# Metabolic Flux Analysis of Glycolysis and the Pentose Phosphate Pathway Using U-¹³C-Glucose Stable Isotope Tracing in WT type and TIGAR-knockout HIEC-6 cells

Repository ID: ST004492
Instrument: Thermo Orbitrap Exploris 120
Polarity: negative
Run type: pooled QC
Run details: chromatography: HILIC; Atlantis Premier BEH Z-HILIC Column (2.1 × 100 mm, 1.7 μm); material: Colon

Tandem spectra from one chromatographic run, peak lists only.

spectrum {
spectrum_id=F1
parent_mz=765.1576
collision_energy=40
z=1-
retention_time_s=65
- 201.071 29
- 202.079 82
- 203.087 100
- 353.049 13
- 375.033 4
}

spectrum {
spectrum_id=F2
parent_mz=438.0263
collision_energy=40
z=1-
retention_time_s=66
- 79.958 11
- 80.965 4
- 93.035 12
- 114.860 3
- 195.046 6
- 201.072 31
- 202.079 100
- 203.087 97
- 271.077 5
- 353.049 96
- 375.031 22
}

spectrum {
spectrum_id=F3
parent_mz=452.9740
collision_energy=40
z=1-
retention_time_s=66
- 79.957 23
- 80.965 6
- 128.068 3
- 201.072 27
- 202.079 100
- 203.087 91
- 271.077 4
- 280.992 3
- 352.041 47
- 369.998 3
- 434.964 5
- 452.973 15
}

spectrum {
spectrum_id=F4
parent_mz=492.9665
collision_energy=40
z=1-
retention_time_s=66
- 79.958 9
- 83.007 3
- 93.035 8
- 116.929 27
- 201.072 29
- 202.079 94
- 202.103 4
- 203.087 100
- 353.049 36
- 375.030 5
- 452.216 3
- 474.958 13
}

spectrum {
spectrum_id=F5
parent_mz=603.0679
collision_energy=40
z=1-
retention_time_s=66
- 201.071 27
- 202.079 86
- 203.087 100
- 375.031 21
- 603.067 10
}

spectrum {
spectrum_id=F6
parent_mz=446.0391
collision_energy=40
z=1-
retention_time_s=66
- 78.930 3
- 116.929 4
- 201.072 35
- 202.079 98
- 203.087 100
- 242.003 3
- 297.988 5
- 402.048 4
- 446.040 14
}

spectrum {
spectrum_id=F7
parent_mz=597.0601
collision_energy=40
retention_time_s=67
- 53.973 3
- 78.959 19
- 96.970 5
- 152.996 31
- 201.072 32
- 202.079 100
- 202.978 4
- 203.087 97
- 241.012 10
- 281.248 32
- 315.050 5
- 343.036 3
- 375.032 15
- 390.870 3
- 391.007 5
- 433.088 3
}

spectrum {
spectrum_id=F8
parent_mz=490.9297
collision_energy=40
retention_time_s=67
- 163.001 3
- 201.072 34
- 202.079 94
- 203.087 100
- 433.087 11
}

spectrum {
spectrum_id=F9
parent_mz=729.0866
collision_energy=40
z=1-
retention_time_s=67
- 79.957 7
- 93.035 6
- 201.071 23
- 202.079 90
- 203.087 100
- 353.049 54
- 375.032 7
}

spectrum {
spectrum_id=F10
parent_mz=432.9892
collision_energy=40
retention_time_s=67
- 201.071 29
- 202.079 100
- 203.087 97
- 205.048 12
- 271.078 4
- 305.008 3
- 375.032 22
}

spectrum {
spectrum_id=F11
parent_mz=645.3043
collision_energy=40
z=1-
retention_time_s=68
- 78.959 4
- 163.019 3
- 201.072 34
- 202.079 86
- 203.087 100
- 238.774 3
- 553.135 3
- 645.303 7
}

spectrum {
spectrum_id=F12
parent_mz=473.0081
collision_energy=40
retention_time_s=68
- 201.072 29
- 202.079 100
- 202.977 4
- 203.087 92
- 271.075 4
- 353.048 6
- 375.031 7
- 391.007 7
}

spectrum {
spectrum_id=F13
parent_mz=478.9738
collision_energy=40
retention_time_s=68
- 201.072 30
- 202.079 98
- 202.103 5
- 202.976 4
- 203.087 100
- 242.986 4
- 314.765 4
- 478.971 4
}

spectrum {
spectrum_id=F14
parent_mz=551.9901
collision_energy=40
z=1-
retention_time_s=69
- 87.025 3
- 201.072 31
- 202.079 86
- 203.087 100
- 375.027 6
- 466.023 4
}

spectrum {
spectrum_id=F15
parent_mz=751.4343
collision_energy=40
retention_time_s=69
- 201.071 31
- 202.079 100
- 203.087 98
- 375.032 6
}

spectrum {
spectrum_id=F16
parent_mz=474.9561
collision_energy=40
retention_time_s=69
- 135.045 9
- 179.035 10
- 201.071 27
- 202.079 84
- 202.103 4
- 203.087 100
- 325.093 4
- 352.044 3
- 352.780 3
- 474.958 5
}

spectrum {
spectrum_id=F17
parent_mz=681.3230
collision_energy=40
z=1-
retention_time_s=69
- 152.997 6
- 201.071 26
- 202.054 3
- 202.079 95
- 203.087 100
- 283.264 7
- 315.049 3
- 599.316 15
}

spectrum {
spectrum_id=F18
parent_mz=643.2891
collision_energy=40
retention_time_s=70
- 71.004 3
- 78.959 4
- 98.967 3
- 152.995 4
- 201.072 32
- 202.079 94
- 203.051 3
- 203.087 100
- 483.548 3
- 643.288 8
}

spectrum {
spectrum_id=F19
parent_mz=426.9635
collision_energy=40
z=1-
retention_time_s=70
- 116.928 15
- 201.071 28
- 202.079 87
- 203.087 100
- 275.046 3
}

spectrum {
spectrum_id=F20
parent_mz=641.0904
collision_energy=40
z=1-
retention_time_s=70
- 201.072 35
- 202.079 97
- 203.087 100
- 465.729 3
}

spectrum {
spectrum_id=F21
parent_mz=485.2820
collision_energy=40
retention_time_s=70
- 201.072 36
- 202.079 100
- 203.087 97
- 485.282 13
}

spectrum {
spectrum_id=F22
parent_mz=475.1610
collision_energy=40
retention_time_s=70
- 65.958 3
- 116.929 4
- 135.045 18
- 169.859 3
- 179.036 15
- 201.072 35
- 202.079 93
- 203.087 100
- 219.082 4
- 283.752 4
- 325.095 5
- 384.089 3
}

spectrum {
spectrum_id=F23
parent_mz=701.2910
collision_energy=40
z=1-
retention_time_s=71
- 78.959 4
- 152.995 4
- 201.071 36
- 202.056 7
- 202.079 97
- 203.087 100
- 287.839 3
- 371.184 3
- 619.289 7
}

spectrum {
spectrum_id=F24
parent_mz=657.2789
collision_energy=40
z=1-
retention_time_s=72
- 152.996 4
- 201.073 31
- 202.079 97
- 202.977 4
- 203.087 100
- 599.325 5
}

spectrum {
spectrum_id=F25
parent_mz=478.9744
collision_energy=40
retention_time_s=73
- 201.072 30
- 202.079 100
- 203.087 95
- 430.263 3
- 478.974 4
}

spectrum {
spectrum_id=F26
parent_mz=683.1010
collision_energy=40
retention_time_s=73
- 59.014 7
- 152.102 3
- 201.071 33
- 202.079 88
- 202.976 3
- 203.087 100
}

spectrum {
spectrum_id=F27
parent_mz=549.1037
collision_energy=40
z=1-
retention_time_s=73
- 95.044 3
- 121.030 6
- 165.021 5
- 201.072 31
- 202.079 100
- 203.087 100
- 433.263 3
}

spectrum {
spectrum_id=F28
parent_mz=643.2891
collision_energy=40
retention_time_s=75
- 201.071 27
- 202.079 88
- 202.978 4
- 203.087 100
- 211.801 3
- 427.407 3
- 441.816 4
- 643.286 8
}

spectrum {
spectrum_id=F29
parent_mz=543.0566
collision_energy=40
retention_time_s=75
- 103.070 3
- 201.071 31
- 202.079 97
- 203.087 100
}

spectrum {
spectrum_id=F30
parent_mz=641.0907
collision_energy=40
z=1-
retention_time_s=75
- 201.071 26
- 202.079 93
- 203.087 100
}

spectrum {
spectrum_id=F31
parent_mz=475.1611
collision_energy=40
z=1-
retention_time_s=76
- 135.046 9
- 179.035 8
- 201.072 28
- 202.079 100
- 203.087 97
}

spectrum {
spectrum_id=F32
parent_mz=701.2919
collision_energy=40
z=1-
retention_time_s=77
- 152.996 3
- 201.071 28
- 202.079 99
- 203.087 100
- 619.292 5
}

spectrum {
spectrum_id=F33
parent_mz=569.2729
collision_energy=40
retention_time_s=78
- 78.959 4
- 152.997 3
- 201.072 26
- 202.079 89
- 203.087 100
- 569.271 4
}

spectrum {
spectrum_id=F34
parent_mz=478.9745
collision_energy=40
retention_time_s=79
- 201.072 29
- 202.079 100
- 203.087 96
}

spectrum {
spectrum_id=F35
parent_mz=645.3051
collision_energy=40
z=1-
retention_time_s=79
- 201.071 34
- 202.079 100
- 202.103 4
- 202.978 3
- 203.087 100
- 645.305 4
}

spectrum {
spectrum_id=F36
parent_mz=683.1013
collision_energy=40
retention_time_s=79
- 201.072 30
- 202.079 92
- 202.979 4
- 203.087 100
}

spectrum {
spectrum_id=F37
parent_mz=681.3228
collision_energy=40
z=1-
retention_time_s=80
- 152.996 4
- 201.072 34
- 202.079 95
- 203.087 100
- 283.265 5
- 599.321 10
}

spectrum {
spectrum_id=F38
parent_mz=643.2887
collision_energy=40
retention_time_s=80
- 201.071 32
- 202.079 86
- 203.087 100
- 643.294 5
}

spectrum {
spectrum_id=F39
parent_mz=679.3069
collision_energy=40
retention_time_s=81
- 201.072 33
- 202.079 90
- 203.087 100
- 597.301 6
}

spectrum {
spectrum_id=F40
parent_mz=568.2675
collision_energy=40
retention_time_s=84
- 78.959 6
- 94.025 3
- 152.996 7
- 201.072 24
- 202.079 93
- 202.978 3
- 203.087 100
- 481.237 4
}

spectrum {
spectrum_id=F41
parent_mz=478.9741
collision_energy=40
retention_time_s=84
- 201.071 36
- 202.079 94
- 203.087 100
- 242.955 3
}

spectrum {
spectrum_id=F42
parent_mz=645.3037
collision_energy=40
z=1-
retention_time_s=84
- 201.072 25
- 202.079 93
- 202.979 4
- 203.087 100
- 645.301 6
}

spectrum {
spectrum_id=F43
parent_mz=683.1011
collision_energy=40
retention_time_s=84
- 59.014 3
- 201.071 34
- 202.057 3
- 202.079 86
- 203.052 3
- 203.087 100
}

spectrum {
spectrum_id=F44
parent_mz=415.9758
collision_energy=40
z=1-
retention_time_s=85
- 201.071 30
- 202.079 100
- 202.953 3
- 203.052 4
- 203.087 99
- 207.981 11
- 216.756 3
- 251.971 8
}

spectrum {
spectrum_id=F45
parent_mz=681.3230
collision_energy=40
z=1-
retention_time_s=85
- 78.959 4
- 87.883 3
- 152.997 8
- 201.071 33
- 202.079 94
- 203.087 100
- 241.015 4
- 283.264 6
- 446.862 3
- 599.319 15
}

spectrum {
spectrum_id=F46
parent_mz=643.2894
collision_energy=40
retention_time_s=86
- 201.072 33
- 202.079 87
- 203.087 100
- 219.082 4
- 643.292 9
}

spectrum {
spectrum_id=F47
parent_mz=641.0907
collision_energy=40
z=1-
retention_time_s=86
- 94.998 3
- 201.071 31
- 202.079 94
- 202.103 4
- 203.087 100
}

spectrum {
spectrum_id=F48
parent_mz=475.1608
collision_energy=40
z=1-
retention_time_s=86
- 135.046 7
- 179.036 9
- 201.071 32
- 202.079 100
- 203.087 100
- 307.258 3
}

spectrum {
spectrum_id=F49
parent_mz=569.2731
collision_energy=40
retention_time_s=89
- 201.072 31
- 202.079 94
- 203.087 100
- 569.273 5
}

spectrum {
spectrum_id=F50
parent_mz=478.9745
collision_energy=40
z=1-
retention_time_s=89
- 201.071 34
- 202.079 99
- 203.087 100
}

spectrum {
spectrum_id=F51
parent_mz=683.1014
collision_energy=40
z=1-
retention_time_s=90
- 201.072 29
- 202.079 90
- 203.087 100
}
